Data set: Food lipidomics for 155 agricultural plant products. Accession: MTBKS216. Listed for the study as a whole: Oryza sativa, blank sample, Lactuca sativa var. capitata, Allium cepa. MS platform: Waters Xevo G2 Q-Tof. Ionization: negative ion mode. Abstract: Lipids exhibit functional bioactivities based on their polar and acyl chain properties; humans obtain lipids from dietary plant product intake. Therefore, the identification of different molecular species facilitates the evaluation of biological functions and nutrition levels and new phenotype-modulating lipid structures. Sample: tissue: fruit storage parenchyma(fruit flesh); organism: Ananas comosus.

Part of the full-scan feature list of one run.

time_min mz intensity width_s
3.04 257.817 2.3e2 4
3.05 101.935 3.8e2 4
3.06 191.023 5.5e2 6
3.06 257.822 4.2e2 3
3.06 199.808 3.4e2 5
3.06 191.015 3.0e2 2
3.06 671.471 2.6e2 5
3.06 324.718 2.5e2 2
3.06 173.006 2.5e2 2
3.07 107.027 2.1e2 2
3.07 134.900 6.5e2 2
3.07 221.841 5.2e2 4
3.07 221.901 2.9e2 4
3.07 159.975 2.5e2 3
3.07 148.052 2.4e2 2
3.09 144.924 3.6e2 1
3.09 162.893 2.0e2 2
3.10 136.892 3.2e2 1
3.10 134.034 2.7e2 1
3.10 200.861 2.8e2 4
3.11 162.842 4.4e2 5
3.11 257.822 3.7e2 3
3.12 160.844 1.9e2 2
3.13 255.824 4.0e2 3
3.14 142.883 3.0e2 8
3.15 144.883 5.3e2 5
3.15 320.716 4.4e2 3
3.15 136.046 2.3e2 2
3.15 159.983 1.9e2 2
3.15 322.717 6.0e2 2
3.15 734.481 2.5e2 1
3.16 197.811 4.8e2 2
3.16 221.902 4.6e2 4
3.16 255.822 4.3e2 1
3.16 199.804 2.6e2 3
3.17 324.726 6.7e2 2
3.17 191.018 4.4e2 2
3.17 179.852 2.4e2 2
3.17 150.068 2.3e2 3
3.17 299.202 3.0e2 3
